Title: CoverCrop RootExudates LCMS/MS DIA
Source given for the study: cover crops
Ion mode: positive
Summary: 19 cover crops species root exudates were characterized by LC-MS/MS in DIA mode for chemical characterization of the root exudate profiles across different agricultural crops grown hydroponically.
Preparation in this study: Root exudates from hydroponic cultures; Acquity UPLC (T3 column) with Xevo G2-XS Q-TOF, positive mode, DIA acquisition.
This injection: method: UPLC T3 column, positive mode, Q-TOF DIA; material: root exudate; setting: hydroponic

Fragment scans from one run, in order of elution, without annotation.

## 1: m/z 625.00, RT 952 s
124.087 4.64%; 147.066 4.05%; 201.047 8.07%; 221.085 22.25%; 222.085 4.40%; 223.083 2.80%; 266.999 10.73%; 279.094 9.08%; 281.051 19.31%; 282.052 4.72%; 283.050 2.78%; 355.070 100.00%; 356.070 33.57%; 357.068 20.80%; 358.069 4.75%; 371.102 3.17%; 400.984 7.81%; 415.037 5.48%; 443.334 4.39%; 487.361 2.98%; 610.183 29.30%; 611.185 16.75%; 612.184 12.94%; 613.183 4.78%; 615.140 15.12%; 616.140 7.88%; 617.138 5.91%; 618.487 4.93%

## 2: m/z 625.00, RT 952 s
100.076 3.38%; 124.087 4.82%; 147.065 3.78%; 201.046 7.48%; 221.085 21.80%; 222.086 4.36%; 266.999 11.72%; 279.094 8.09%; 281.051 19.43%; 282.051 4.53%; 355.070 100.00%; 356.070 32.93%; 357.068 20.30%; 358.070 4.63%; 400.984 8.01%; 415.036 5.63%; 443.334 4.59%; 457.349 3.13%; 487.360 3.25%; 572.500 3.02%; 610.184 30.35%; 611.184 16.65%; 612.183 13.20%; 613.183 5.05%; 615.139 14.82%; 616.139 8.22%; 617.137 6.04%; 618.486 5.01%

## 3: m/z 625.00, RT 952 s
124.087 6.01%; 147.066 3.73%; 201.047 7.92%; 221.084 21.48%; 222.086 4.36%; 267.000 11.85%; 279.093 9.31%; 281.052 20.10%; 282.052 4.77%; 355.070 100.00%; 356.071 34.28%; 357.068 21.39%; 358.069 4.45%; 399.307 3.25%; 400.984 8.67%; 415.037 6.28%; 443.335 4.97%; 457.350 3.28%; 487.361 3.78%; 572.501 3.51%; 610.184 31.93%; 611.185 18.10%; 612.182 12.99%; 613.182 5.08%; 615.140 15.04%; 616.140 8.12%; 617.138 5.77%; 618.486 4.20%

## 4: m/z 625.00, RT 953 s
100.076 3.76%; 124.087 5.78%; 147.066 3.96%; 201.046 9.83%; 221.085 22.88%; 222.086 4.36%; 266.999 11.73%; 279.094 10.68%; 281.051 19.26%; 282.052 4.69%; 355.070 100.00%; 356.071 32.10%; 357.068 21.63%; 358.068 4.31%; 399.308 3.82%; 400.984 7.62%; 415.037 5.31%; 443.333 5.91%; 487.362 4.61%; 572.500 3.52%; 610.184 30.49%; 611.184 16.80%; 612.182 12.66%; 613.183 4.52%; 615.138 12.88%; 616.141 6.88%; 617.138 5.33%; 618.484 4.27%

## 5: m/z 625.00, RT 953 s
100.076 3.86%; 124.087 7.33%; 201.047 12.51%; 221.085 21.34%; 222.086 4.86%; 266.999 11.04%; 279.093 12.18%; 281.052 18.96%; 282.052 4.58%; 355.070 100.00%; 356.071 33.13%; 357.068 19.82%; 371.101 3.74%; 399.308 3.71%; 400.984 7.70%; 415.038 5.10%; 443.334 7.16%; 457.349 4.13%; 487.362 5.33%; 572.501 3.71%; 610.184 29.49%; 611.185 17.42%; 612.183 13.31%; 613.182 4.07%; 615.140 14.32%; 616.141 6.90%; 617.137 4.95%; 618.485 4.01%

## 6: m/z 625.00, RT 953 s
100.076 5.16%; 124.087 8.65%; 147.066 4.20%; 201.047 12.88%; 221.085 22.27%; 222.085 4.39%; 267.000 11.82%; 279.093 15.14%; 281.052 18.62%; 282.052 4.67%; 355.070 100.00%; 356.071 32.32%; 357.068 19.31%; 399.309 4.83%; 400.985 7.67%; 415.039 5.11%; 443.335 7.73%; 457.349 4.26%; 487.360 5.67%; 521.453 4.13%; 572.502 5.02%; 610.184 29.93%; 611.186 17.29%; 612.182 13.35%; 613.184 4.98%; 615.141 14.10%; 616.142 7.46%; 617.136 4.86%

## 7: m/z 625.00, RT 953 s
100.076 6.21%; 124.087 9.39%; 201.047 15.45%; 221.085 21.46%; 222.087 4.52%; 266.999 10.78%; 279.094 18.24%; 281.052 17.33%; 282.052 4.57%; 355.070 100.00%; 356.071 30.93%; 357.068 20.34%; 399.308 5.78%; 400.985 6.82%; 415.036 5.02%; 429.318 4.45%; 443.334 9.08%; 457.349 4.65%; 487.361 6.01%; 521.454 5.40%; 572.502 5.53%; 610.184 29.32%; 611.185 16.03%; 612.183 13.06%; 613.183 5.21%; 615.140 12.94%; 616.139 5.91%; 617.140 4.63%

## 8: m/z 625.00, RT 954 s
100.076 7.15%; 124.087 12.22%; 201.047 19.04%; 221.085 22.22%; 267.000 10.80%; 279.094 20.95%; 281.052 19.42%; 355.070 100.00%; 356.071 32.42%; 357.069 21.56%; 371.103 5.44%; 399.308 7.26%; 400.986 8.04%; 415.038 5.98%; 429.319 5.67%; 443.333 12.42%; 457.350 7.13%; 487.362 8.96%; 521.455 7.04%; 531.388 5.98%; 572.500 5.94%; 610.185 30.30%; 611.185 17.49%; 612.183 12.18%; 613.182 4.79%; 615.141 13.64%; 616.142 6.91%; 617.139 5.35%

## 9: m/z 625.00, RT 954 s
100.076 9.21%; 124.087 15.11%; 201.047 27.83%; 221.085 22.19%; 229.142 6.52%; 267.000 11.56%; 279.093 27.81%; 281.052 18.18%; 355.070 100.00%; 356.071 29.15%; 357.069 19.96%; 399.309 8.03%; 400.984 7.32%; 413.324 5.52%; 429.321 7.53%; 443.334 14.00%; 457.350 7.44%; 473.346 6.62%; 487.362 9.58%; 501.376 5.50%; 521.457 8.64%; 531.385 5.70%; 572.503 6.84%; 610.185 28.83%; 611.186 17.97%; 612.183 11.46%; 615.140 11.15%; 616.141 5.98%

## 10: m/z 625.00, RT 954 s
100.076 11.61%; 124.087 20.25%; 201.046 32.03%; 221.084 20.04%; 229.142 7.14%; 266.999 9.52%; 279.094 29.65%; 281.051 16.85%; 283.263 6.23%; 355.070 100.00%; 356.071 29.18%; 357.069 20.13%; 399.308 11.66%; 400.984 6.12%; 413.325 8.61%; 429.320 9.16%; 443.334 16.88%; 457.351 9.25%; 473.346 7.17%; 487.359 12.23%; 501.377 5.98%; 521.455 10.93%; 531.387 8.08%; 572.503 6.78%; 610.186 28.00%; 611.186 15.02%; 612.182 12.68%; 615.141 11.70%

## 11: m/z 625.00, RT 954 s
58.029 9.69%; 83.061 10.83%; 100.076 32.63%; 124.087 38.69%; 201.047 36.61%; 221.086 19.50%; 229.140 10.83%; 267.001 8.64%; 279.094 45.33%; 281.053 15.89%; 283.263 7.88%; 301.076 8.63%; 355.071 100.00%; 356.072 24.08%; 357.069 16.71%; 399.310 13.43%; 413.325 10.40%; 429.321 10.28%; 443.336 21.61%; 457.351 11.83%; 473.345 9.46%; 487.362 15.32%; 521.454 10.64%; 531.387 7.76%; 610.186 28.15%; 611.187 15.90%; 612.189 12.88%; 615.139 8.69%

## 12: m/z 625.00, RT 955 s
100.076 18.50%; 124.088 30.70%; 201.047 44.96%; 221.085 17.28%; 229.142 14.45%; 267.000 9.76%; 279.093 53.77%; 280.097 9.31%; 281.051 19.17%; 283.265 11.65%; 301.075 9.41%; 355.070 100.00%; 356.070 28.11%; 357.068 17.32%; 399.309 14.30%; 413.324 13.76%; 429.318 13.61%; 443.335 27.63%; 457.351 15.02%; 473.345 10.99%; 487.361 18.24%; 501.378 9.23%; 521.455 13.15%; 531.388 10.93%; 610.184 26.62%; 611.184 13.05%; 612.185 12.55%; 615.138 10.19%

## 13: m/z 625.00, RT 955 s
100.076 22.57%; 124.087 39.52%; 201.047 68.74%; 221.085 19.67%; 229.141 15.28%; 279.094 78.46%; 281.051 17.91%; 283.264 15.95%; 301.076 16.25%; 355.070 100.00%; 356.071 28.38%; 357.068 20.31%; 399.308 21.20%; 413.324 16.81%; 429.320 17.39%; 441.297 11.44%; 443.334 36.20%; 457.350 17.94%; 473.345 15.10%; 487.361 26.86%; 501.374 13.21%; 521.453 20.68%; 531.388 16.72%; 575.411 12.70%; 587.551 11.79%; 610.182 27.14%; 611.188 13.12%; 612.184 10.86%

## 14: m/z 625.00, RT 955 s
100.076 29.66%; 124.087 49.30%; 201.047 86.73%; 221.083 21.04%; 229.141 22.95%; 279.094 100.00%; 280.098 12.26%; 281.052 19.92%; 283.265 20.43%; 301.076 17.31%; 355.070 95.71%; 356.071 31.95%; 357.072 18.75%; 399.308 31.85%; 413.323 16.65%; 429.319 17.24%; 441.301 14.89%; 443.334 46.88%; 457.349 22.27%; 473.345 16.82%; 487.362 36.94%; 501.378 18.63%; 517.369 12.44%; 521.456 18.23%; 531.386 18.36%; 587.549 12.90%; 610.184 30.21%; 611.185 15.47%

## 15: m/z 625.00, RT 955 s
100.076 37.30%; 124.088 61.70%; 201.047 94.91%; 221.085 21.25%; 229.142 21.67%; 279.094 100.00%; 280.097 17.83%; 281.052 18.56%; 283.264 22.41%; 301.077 17.93%; 355.071 92.55%; 356.071 28.03%; 357.071 19.82%; 399.309 33.58%; 413.325 22.87%; 429.318 23.64%; 441.299 14.13%; 443.334 55.46%; 457.350 28.21%; 473.346 21.23%; 487.361 35.38%; 501.375 16.00%; 517.372 16.08%; 521.455 21.48%; 531.385 22.13%; 587.551 14.78%; 610.184 26.36%; 611.185 15.59%

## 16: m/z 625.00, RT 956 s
100.076 37.64%; 124.088 60.48%; 133.085 14.80%; 201.046 94.71%; 221.084 16.41%; 229.142 27.62%; 279.094 100.00%; 280.096 21.00%; 281.050 15.24%; 283.263 25.19%; 301.075 21.18%; 355.070 88.08%; 356.072 21.17%; 357.069 15.52%; 399.309 35.28%; 413.323 24.56%; 429.321 26.30%; 441.298 17.75%; 443.334 61.25%; 457.351 35.69%; 473.345 23.39%; 487.361 44.37%; 501.376 16.56%; 517.371 15.74%; 521.454 19.05%; 531.387 25.72%; 575.417 17.72%; 610.183 21.43%

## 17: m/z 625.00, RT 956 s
100.076 36.02%; 124.087 62.73%; 201.047 100.00%; 221.085 13.86%; 229.143 23.58%; 279.094 99.23%; 280.097 16.61%; 281.049 12.77%; 283.264 22.78%; 301.077 21.26%; 355.070 71.65%; 356.071 18.80%; 385.295 13.51%; 399.308 38.98%; 413.323 20.24%; 429.319 22.67%; 441.301 21.23%; 443.336 55.06%; 457.351 28.21%; 473.345 23.52%; 487.362 43.92%; 501.375 16.25%; 517.370 13.95%; 521.454 14.77%; 531.386 27.48%; 575.415 16.32%; 579.498 11.48%; 610.186 20.71%

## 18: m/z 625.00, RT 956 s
100.077 38.38%; 124.088 62.23%; 201.047 100.00%; 221.084 12.48%; 229.142 21.37%; 279.094 98.62%; 280.096 14.27%; 283.264 24.59%; 301.076 15.02%; 355.070 44.47%; 385.293 13.08%; 399.309 33.41%; 413.324 20.85%; 429.318 19.93%; 441.299 13.98%; 443.334 55.23%; 444.338 10.87%; 457.351 31.27%; 473.345 20.00%; 487.362 41.01%; 501.379 19.13%; 517.368 13.76%; 531.386 17.53%; 561.396 10.79%; 575.416 15.69%; 587.546 12.95%; 610.186 11.29%; 619.439 12.26%

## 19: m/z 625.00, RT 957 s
100.076 29.34%; 124.087 53.17%; 148.087 10.92%; 201.046 81.47%; 229.143 20.75%; 279.094 100.00%; 280.097 15.57%; 281.054 10.44%; 283.264 19.18%; 301.075 21.77%; 355.070 38.18%; 356.070 11.82%; 385.294 11.63%; 399.310 29.61%; 413.322 21.67%; 429.319 25.22%; 441.296 12.17%; 443.334 45.21%; 444.339 10.02%; 457.351 25.78%; 473.347 21.05%; 487.360 34.07%; 501.378 15.99%; 517.371 14.37%; 531.388 20.62%; 575.413 14.35%; 587.551 11.90%; 610.184 11.45%

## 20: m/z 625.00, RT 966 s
100.076 37.62%; 124.087 58.30%; 133.086 11.40%; 201.047 100.00%; 229.142 24.88%; 230.143 12.10%; 279.094 98.54%; 280.097 17.57%; 301.075 18.60%; 355.069 13.87%; 371.100 18.47%; 399.309 35.60%; 413.324 22.35%; 429.089 12.07%; 429.319 23.08%; 441.300 16.77%; 443.335 58.01%; 444.338 12.37%; 457.350 29.54%; 473.344 19.86%; 487.362 39.87%; 501.378 18.88%; 517.370 11.57%; 531.388 21.45%; 575.413 16.50%; 579.497 45.75%; 580.497 13.56%; 605.427 11.10%

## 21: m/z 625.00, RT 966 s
100.076 33.96%; 124.087 60.84%; 133.085 11.83%; 201.047 86.72%; 229.142 17.16%; 261.131 10.93%; 279.094 100.00%; 280.098 15.33%; 301.076 18.79%; 355.071 16.10%; 371.103 18.79%; 399.309 28.30%; 413.325 23.95%; 429.089 11.80%; 429.320 22.81%; 441.298 15.86%; 443.334 51.86%; 457.349 26.39%; 473.346 17.92%; 487.362 33.54%; 501.377 16.87%; 517.371 10.57%; 531.388 21.18%; 545.403 10.38%; 575.414 14.40%; 579.497 54.25%; 580.502 17.83%; 619.439 10.72%

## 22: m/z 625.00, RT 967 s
100.076 34.86%; 124.087 60.84%; 201.047 100.00%; 229.141 22.83%; 279.094 99.07%; 280.098 17.42%; 301.074 19.21%; 355.070 13.48%; 371.102 21.73%; 385.291 11.64%; 399.308 33.59%; 413.322 21.73%; 429.091 11.63%; 429.322 20.95%; 441.298 14.23%; 443.334 52.73%; 444.339 12.50%; 445.121 12.49%; 457.351 28.61%; 473.346 24.78%; 487.363 42.94%; 501.376 18.69%; 517.371 15.38%; 531.389 21.96%; 575.412 15.12%; 579.496 68.46%; 580.499 20.24%; 619.441 11.62%

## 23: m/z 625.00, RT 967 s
91.055 10.61%; 100.076 37.89%; 124.088 63.62%; 201.047 96.14%; 229.141 21.90%; 279.094 100.00%; 280.099 15.65%; 281.051 10.49%; 301.075 21.14%; 355.071 20.09%; 371.101 25.76%; 385.294 14.64%; 399.309 28.30%; 413.325 26.27%; 429.319 27.20%; 441.299 19.64%; 443.333 55.57%; 445.121 11.60%; 457.351 29.88%; 473.343 19.04%; 487.362 35.57%; 501.376 20.03%; 517.371 16.93%; 531.388 19.71%; 561.395 10.09%; 575.413 17.10%; 579.497 77.20%; 580.497 23.13%

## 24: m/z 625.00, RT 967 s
100.077 35.25%; 124.087 65.33%; 201.046 89.21%; 229.142 21.81%; 279.093 100.00%; 280.099 18.32%; 301.076 19.67%; 355.070 18.95%; 371.101 24.45%; 385.293 13.64%; 399.308 34.03%; 413.325 26.46%; 429.090 11.39%; 429.317 23.95%; 441.296 19.42%; 443.334 57.13%; 444.338 12.95%; 445.120 14.20%; 457.351 28.34%; 473.345 23.23%; 487.361 44.31%; 501.377 20.09%; 517.369 16.21%; 531.385 22.09%; 561.394 11.93%; 575.417 13.43%; 579.496 97.22%; 580.500 31.10%

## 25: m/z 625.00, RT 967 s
100.076 32.79%; 124.087 55.08%; 201.047 82.28%; 229.142 16.67%; 279.094 93.16%; 280.098 15.03%; 301.077 18.91%; 355.071 18.26%; 371.102 23.84%; 385.292 10.49%; 399.309 25.73%; 413.326 18.70%; 429.092 13.44%; 429.321 21.40%; 441.301 15.33%; 443.335 45.80%; 445.120 12.84%; 457.350 23.12%; 473.346 21.97%; 487.360 30.25%; 501.380 15.49%; 517.372 15.41%; 531.386 17.18%; 575.414 12.57%; 579.497 100.00%; 580.500 33.28%; 581.509 12.27%; 619.436 10.16%

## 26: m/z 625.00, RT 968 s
100.076 25.93%; 124.087 44.92%; 201.046 70.12%; 202.051 8.89%; 229.140 13.17%; 279.094 67.38%; 280.096 12.07%; 301.076 17.33%; 355.071 13.20%; 371.102 16.82%; 399.309 22.99%; 413.325 18.96%; 429.088 9.49%; 429.318 16.49%; 441.298 11.37%; 443.335 35.99%; 444.337 9.56%; 445.121 9.68%; 457.351 18.93%; 473.344 15.27%; 487.361 23.94%; 501.375 13.27%; 517.370 8.80%; 531.386 16.16%; 575.418 9.74%; 579.496 100.00%; 580.499 33.84%; 581.504 8.43%

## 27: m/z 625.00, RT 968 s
100.076 21.42%; 124.087 41.53%; 201.047 63.92%; 229.142 13.16%; 261.133 6.98%; 279.094 61.04%; 280.098 11.59%; 301.076 12.45%; 355.070 12.12%; 371.102 17.08%; 399.309 20.95%; 413.325 16.52%; 429.088 9.27%; 429.318 13.37%; 441.299 8.47%; 443.335 33.20%; 445.121 8.33%; 457.350 17.11%; 473.346 14.62%; 487.361 23.18%; 501.379 11.57%; 517.371 9.03%; 531.387 14.82%; 561.398 7.03%; 575.414 8.78%; 579.496 100.00%; 580.501 31.32%; 581.503 8.09%

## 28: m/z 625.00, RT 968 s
100.076 18.20%; 124.088 35.33%; 148.088 6.17%; 201.047 49.58%; 229.142 14.50%; 279.094 54.30%; 280.098 9.17%; 281.053 6.30%; 301.076 12.16%; 355.072 12.08%; 371.102 18.49%; 385.294 6.67%; 399.310 15.65%; 413.325 14.40%; 429.091 10.58%; 429.318 14.38%; 441.297 9.09%; 443.334 30.27%; 445.121 7.80%; 457.349 14.61%; 473.346 11.96%; 487.361 20.64%; 501.378 10.37%; 531.387 10.38%; 579.497 100.00%; 580.500 31.20%; 581.507 7.51%; 591.498 6.18%

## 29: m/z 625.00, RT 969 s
100.076 15.89%; 124.087 29.91%; 133.086 6.06%; 201.047 48.68%; 229.141 9.42%; 279.094 53.81%; 280.098 8.76%; 281.053 7.20%; 301.077 9.92%; 355.072 11.32%; 371.101 14.47%; 385.297 6.56%; 399.307 13.32%; 413.325 10.97%; 429.320 11.28%; 441.297 6.65%; 443.335 26.32%; 445.119 7.15%; 457.351 15.14%; 473.345 10.64%; 487.362 16.76%; 501.380 8.90%; 517.371 7.52%; 531.389 9.13%; 575.412 6.15%; 579.496 100.00%; 580.499 31.81%; 581.502 6.20%

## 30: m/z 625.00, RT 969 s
100.076 15.41%; 124.087 26.20%; 133.086 5.86%; 201.047 40.19%; 229.141 10.82%; 279.094 45.07%; 280.098 7.20%; 283.265 5.94%; 301.076 7.57%; 355.070 9.56%; 371.101 13.82%; 399.307 14.51%; 413.325 10.44%; 429.090 7.85%; 429.320 10.98%; 441.298 6.03%; 443.335 21.47%; 445.121 7.03%; 457.350 11.43%; 473.345 10.16%; 487.362 17.02%; 501.376 6.92%; 517.371 6.28%; 531.389 9.62%; 575.413 6.31%; 579.496 100.00%; 580.501 30.27%; 581.504 6.96%

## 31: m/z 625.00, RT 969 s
100.076 12.99%; 124.087 24.38%; 201.047 34.72%; 229.140 7.09%; 279.094 39.77%; 280.097 6.83%; 301.076 8.77%; 355.072 9.57%; 371.102 14.34%; 385.293 5.96%; 399.307 11.25%; 413.323 8.33%; 429.087 6.70%; 429.319 9.34%; 441.298 6.98%; 443.336 20.06%; 444.340 6.11%; 445.120 8.25%; 457.350 11.33%; 473.345 8.53%; 487.360 15.84%; 501.380 7.09%; 517.370 6.11%; 531.387 8.50%; 579.496 100.00%; 580.499 35.21%; 581.507 7.86%; 619.439 5.20%

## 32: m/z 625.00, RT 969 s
100.076 11.85%; 124.087 21.20%; 201.047 33.11%; 229.142 8.15%; 279.094 35.03%; 280.097 5.67%; 301.076 6.54%; 355.072 8.03%; 371.102 12.56%; 385.293 5.31%; 399.308 9.99%; 413.326 7.87%; 429.089 7.31%; 429.321 8.52%; 441.296 6.11%; 443.335 18.76%; 445.121 6.81%; 457.351 10.80%; 473.346 6.90%; 487.362 13.31%; 501.376 4.56%; 517.374 5.17%; 531.387 8.75%; 575.412 5.10%; 579.497 100.00%; 580.500 33.81%; 581.505 6.33%; 591.501 4.62%

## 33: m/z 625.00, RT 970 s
100.076 11.74%; 124.087 19.92%; 201.047 28.32%; 229.143 8.72%; 279.094 32.93%; 280.096 5.03%; 281.052 3.86%; 283.264 3.87%; 301.076 7.43%; 355.070 7.72%; 371.102 11.65%; 399.309 10.45%; 413.325 6.10%; 429.090 6.16%; 429.318 8.54%; 441.297 5.05%; 443.335 18.38%; 445.120 5.73%; 457.351 10.73%; 473.347 8.86%; 487.360 11.99%; 501.376 5.96%; 517.370 4.05%; 531.389 7.51%; 575.415 5.34%; 579.497 100.00%; 580.499 31.91%; 581.503 7.00%

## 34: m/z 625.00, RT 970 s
100.076 11.15%; 124.087 20.23%; 201.047 25.27%; 229.141 8.51%; 279.093 33.86%; 280.097 5.44%; 283.265 4.96%; 301.076 5.94%; 355.070 7.01%; 371.102 11.50%; 372.103 4.08%; 399.309 10.08%; 413.324 6.37%; 429.089 4.78%; 429.320 8.61%; 441.298 4.64%; 443.334 16.82%; 445.121 5.96%; 457.350 7.34%; 473.344 6.90%; 487.361 11.75%; 501.379 5.18%; 517.370 4.61%; 531.385 6.03%; 575.413 4.01%; 579.496 100.00%; 580.499 34.33%; 581.505 6.68%

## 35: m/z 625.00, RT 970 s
100.076 9.62%; 124.088 16.58%; 201.047 24.67%; 229.142 6.80%; 279.094 30.00%; 280.098 5.34%; 283.264 3.99%; 301.076 5.35%; 355.070 7.27%; 371.102 10.78%; 372.105 3.69%; 399.309 8.83%; 413.322 5.94%; 429.088 5.40%; 429.319 7.45%; 441.298 4.82%; 443.334 14.44%; 445.119 5.56%; 457.350 7.98%; 473.344 5.00%; 487.361 11.26%; 501.379 4.67%; 517.370 5.34%; 531.386 7.34%; 575.415 4.78%; 579.496 100.00%; 580.501 33.72%; 581.504 6.65%

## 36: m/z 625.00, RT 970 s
100.076 10.22%; 124.087 18.32%; 201.047 24.89%; 229.142 7.60%; 279.094 28.49%; 280.098 4.57%; 283.265 4.28%; 301.076 5.31%; 355.070 6.73%; 371.101 9.66%; 399.310 8.61%; 413.323 7.21%; 429.091 5.61%; 429.319 7.07%; 441.300 4.99%; 443.334 14.60%; 445.119 4.09%; 457.349 8.37%; 473.345 5.03%; 487.362 9.40%; 501.377 5.21%; 517.372 3.72%; 531.388 6.17%; 545.405 3.37%; 575.415 4.36%; 579.497 100.00%; 580.500 33.50%; 581.504 6.85%

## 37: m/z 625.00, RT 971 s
100.076 10.72%; 124.088 16.81%; 201.047 22.83%; 229.142 5.76%; 261.133 3.20%; 279.094 26.81%; 280.098 4.11%; 283.263 3.66%; 301.074 5.63%; 355.071 6.30%; 371.102 9.93%; 399.307 8.59%; 413.326 7.07%; 429.090 4.26%; 429.318 5.73%; 441.298 3.66%; 443.335 16.27%; 445.121 5.48%; 457.350 7.63%; 473.347 6.39%; 487.362 9.94%; 501.378 5.09%; 517.373 3.34%; 531.388 6.01%; 575.415 4.21%; 579.497 100.00%; 580.500 34.81%; 581.504 6.79%

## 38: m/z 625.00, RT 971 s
100.077 9.23%; 124.087 15.88%; 201.047 23.91%; 229.142 5.12%; 279.094 26.59%; 280.098 3.53%; 281.055 3.34%; 283.265 3.97%; 301.076 4.53%; 355.071 6.04%; 371.101 8.69%; 399.309 8.73%; 413.326 6.30%; 429.090 4.74%; 429.320 6.81%; 441.297 4.48%; 443.334 15.28%; 445.120 4.96%; 457.350 6.30%; 473.346 5.63%; 487.362 9.86%; 501.378 4.89%; 517.372 4.22%; 531.386 6.50%; 575.415 4.08%; 579.497 100.00%; 580.501 34.89%; 581.504 6.92%

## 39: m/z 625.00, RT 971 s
100.076 9.56%; 124.087 16.94%; 201.047 24.95%; 229.142 6.18%; 279.094 25.81%; 280.098 4.25%; 283.265 3.38%; 301.077 6.41%; 355.071 5.93%; 371.103 9.31%; 399.309 7.46%; 413.324 6.24%; 429.090 4.10%; 429.320 5.55%; 441.300 5.51%; 443.335 13.95%; 444.338 3.40%; 445.122 5.75%; 457.352 7.57%; 473.346 5.75%; 487.362 9.30%; 501.378 3.92%; 517.371 4.41%; 531.385 5.48%; 575.414 3.41%; 579.497 100.00%; 580.500 30.86%; 581.505 6.80%

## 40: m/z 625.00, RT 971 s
100.077 9.86%; 124.087 17.69%; 133.086 3.67%; 201.047 25.17%; 229.141 5.87%; 279.094 27.56%; 280.096 3.91%; 283.265 4.16%; 301.076 5.23%; 355.071 5.07%; 371.102 7.92%; 385.295 3.63%; 399.309 8.12%; 413.324 5.70%; 429.090 4.09%; 429.319 5.49%; 441.298 4.15%; 443.335 12.61%; 445.120 4.40%; 457.348 7.70%; 473.346 4.53%; 487.361 10.18%; 501.377 4.90%; 517.369 4.09%; 531.388 6.18%; 579.497 100.00%; 580.499 31.64%; 581.505 6.59%

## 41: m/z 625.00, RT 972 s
100.076 8.52%; 124.087 15.30%; 148.087 3.18%; 201.047 23.68%; 229.143 6.16%; 279.094 24.80%; 280.097 3.84%; 283.264 3.59%; 301.076 4.01%; 355.071 4.90%; 371.101 6.71%; 399.310 8.15%; 413.326 6.17%; 429.088 3.73%; 429.318 6.96%; 441.299 4.58%; 443.334 13.50%; 445.122 4.51%; 457.349 7.42%; 473.347 5.05%; 487.360 8.59%; 501.378 4.18%; 517.371 3.81%; 531.385 4.15%; 575.412 3.09%; 579.497 100.00%; 580.500 35.69%; 581.507 7.08%

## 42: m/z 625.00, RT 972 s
100.076 10.02%; 124.088 18.92%; 133.087 3.49%; 201.047 27.69%; 229.142 5.45%; 279.094 28.20%; 280.098 3.75%; 283.264 4.11%; 301.077 5.35%; 355.069 4.82%; 371.103 6.92%; 399.309 8.81%; 413.324 6.16%; 429.090 4.11%; 429.319 4.67%; 441.301 3.91%; 443.335 14.97%; 445.121 3.93%; 457.352 7.21%; 473.345 6.21%; 487.362 11.31%; 501.377 5.61%; 517.370 3.81%; 531.386 4.01%; 575.416 3.42%; 579.497 100.00%; 580.501 36.52%; 581.500 5.93%

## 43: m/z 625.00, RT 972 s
91.055 3.30%; 100.076 9.62%; 124.087 17.33%; 201.047 23.46%; 229.142 5.44%; 279.094 26.44%; 280.097 3.63%; 283.263 3.47%; 301.075 4.77%; 355.071 5.53%; 371.101 6.23%; 399.309 7.85%; 413.324 5.87%; 429.090 3.27%; 429.320 6.06%; 441.299 5.05%; 443.334 13.71%; 445.124 3.87%; 457.351 7.71%; 473.345 5.36%; 487.361 10.06%; 517.372 3.78%; 531.387 5.99%; 561.396 3.14%; 575.415 3.45%; 579.496 100.00%; 580.499 34.01%; 581.505 5.87%

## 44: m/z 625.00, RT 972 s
100.076 8.31%; 124.087 16.63%; 201.047 21.24%; 229.143 5.55%; 279.094 22.85%; 280.097 3.77%; 281.051 2.85%; 283.265 3.62%; 301.076 4.21%; 355.069 4.78%; 355.284 2.98%; 371.102 5.67%; 385.290 3.01%; 399.309 6.67%; 413.324 5.63%; 429.318 5.82%; 441.297 4.93%; 443.336 13.50%; 457.351 6.52%; 473.346 5.05%; 487.361 9.48%; 501.377 4.19%; 517.370 3.50%; 531.387 5.07%; 575.413 3.33%; 579.497 100.00%; 580.500 31.79%; 581.502 3.42%

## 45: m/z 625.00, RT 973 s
100.076 10.78%; 124.088 17.11%; 133.087 3.18%; 148.089 3.76%; 201.046 23.44%; 229.142 5.87%; 279.094 26.15%; 280.099 4.38%; 281.053 2.96%; 283.262 2.87%; 301.078 4.95%; 355.070 4.83%; 371.102 5.67%; 399.309 9.08%; 413.324 6.87%; 429.321 6.25%; 441.301 3.79%; 443.335 15.10%; 457.351 7.90%; 473.345 5.72%; 487.361 9.82%; 501.379 4.21%; 517.373 4.20%; 531.388 5.67%; 575.411 3.95%; 579.497 100.00%; 580.500 32.59%; 581.504 5.53%

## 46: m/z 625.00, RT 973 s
100.077 11.61%; 124.088 17.33%; 201.047 29.76%; 229.143 7.14%; 261.134 3.53%; 279.094 27.56%; 280.098 4.97%; 283.266 4.90%; 301.077 5.04%; 355.071 4.93%; 371.103 5.35%; 385.295 3.79%; 399.308 8.40%; 413.325 7.95%; 429.089 3.48%; 429.320 8.38%; 441.298 5.82%; 443.335 14.38%; 457.350 8.30%; 473.345 6.80%; 487.362 11.08%; 501.376 6.19%; 517.372 5.28%; 531.388 6.22%; 575.413 4.58%; 579.497 100.00%; 580.501 33.25%; 581.504 5.90%

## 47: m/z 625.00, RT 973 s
100.076 11.11%; 124.088 21.46%; 201.047 29.88%; 229.142 8.48%; 279.095 35.11%; 280.098 5.95%; 283.264 4.02%; 301.077 6.57%; 355.069 4.06%; 371.103 6.49%; 385.293 3.73%; 399.308 10.82%; 413.325 6.80%; 429.089 4.06%; 429.320 8.60%; 441.297 5.06%; 443.335 18.86%; 444.339 3.92%; 457.353 9.39%; 473.348 6.20%; 487.362 13.05%; 501.379 6.22%; 517.371 5.80%; 531.383 4.51%; 575.415 4.90%; 579.497 100.00%; 580.500 35.50%; 581.503 6.49%

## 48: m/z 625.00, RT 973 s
100.076 12.10%; 124.087 21.80%; 201.047 32.71%; 229.142 7.55%; 279.095 32.91%; 280.097 6.73%; 283.265 3.85%; 301.077 6.13%; 355.070 4.82%; 355.284 3.72%; 371.101 4.69%; 385.293 4.27%; 399.310 10.75%; 413.323 6.11%; 429.319 7.89%; 441.297 5.56%; 443.334 16.42%; 457.351 9.60%; 473.346 7.23%; 487.361 13.04%; 501.376 5.44%; 517.371 6.24%; 531.387 7.76%; 545.404 4.09%; 575.413 5.70%; 579.496 100.00%; 580.500 34.47%; 581.504 6.84%

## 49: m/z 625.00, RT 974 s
100.076 14.37%; 124.088 23.86%; 133.087 4.57%; 201.047 40.65%; 202.052 4.15%; 229.141 9.23%; 279.093 40.21%; 280.098 7.56%; 283.265 4.42%; 301.078 9.47%; 355.072 4.63%; 371.102 4.87%; 399.307 12.34%; 413.326 8.70%; 429.320 11.44%; 441.298 6.83%; 443.334 20.79%; 444.340 4.50%; 457.348 11.12%; 473.346 7.89%; 487.360 14.44%; 501.377 5.84%; 517.373 5.54%; 531.387 8.41%; 561.398 4.21%; 579.496 100.00%; 580.500 34.55%; 581.504 5.84%

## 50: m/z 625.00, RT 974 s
100.076 16.92%; 124.087 30.49%; 201.047 36.74%; 229.143 11.21%; 279.094 44.65%; 280.099 6.60%; 301.076 8.37%; 355.072 5.90%; 355.284 4.89%; 385.292 5.10%; 399.307 13.01%; 413.325 9.91%; 429.317 11.10%; 441.299 6.36%; 443.336 22.88%; 444.338 4.56%; 457.351 12.83%; 473.345 9.40%; 487.363 18.05%; 501.377 8.42%; 517.371 6.44%; 531.387 10.10%; 545.405 5.60%; 561.401 4.87%; 575.417 5.52%; 579.497 100.00%; 580.500 31.20%; 581.505 5.36%

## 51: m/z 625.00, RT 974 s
100.076 20.40%; 124.088 36.45%; 148.088 5.21%; 201.047 49.56%; 202.052 5.84%; 229.143 13.43%; 279.094 59.42%; 280.099 10.74%; 301.076 10.57%; 355.070 6.93%; 371.102 6.81%; 385.293 6.29%; 399.309 17.54%; 413.324 11.41%; 429.318 14.07%; 441.298 9.25%; 443.336 26.68%; 444.339 8.22%; 457.352 14.55%; 473.347 13.43%; 487.360 18.95%; 501.376 11.29%; 517.370 8.40%; 531.390 12.87%; 575.416 8.18%; 579.496 100.00%; 580.500 32.42%; 581.507 7.69%
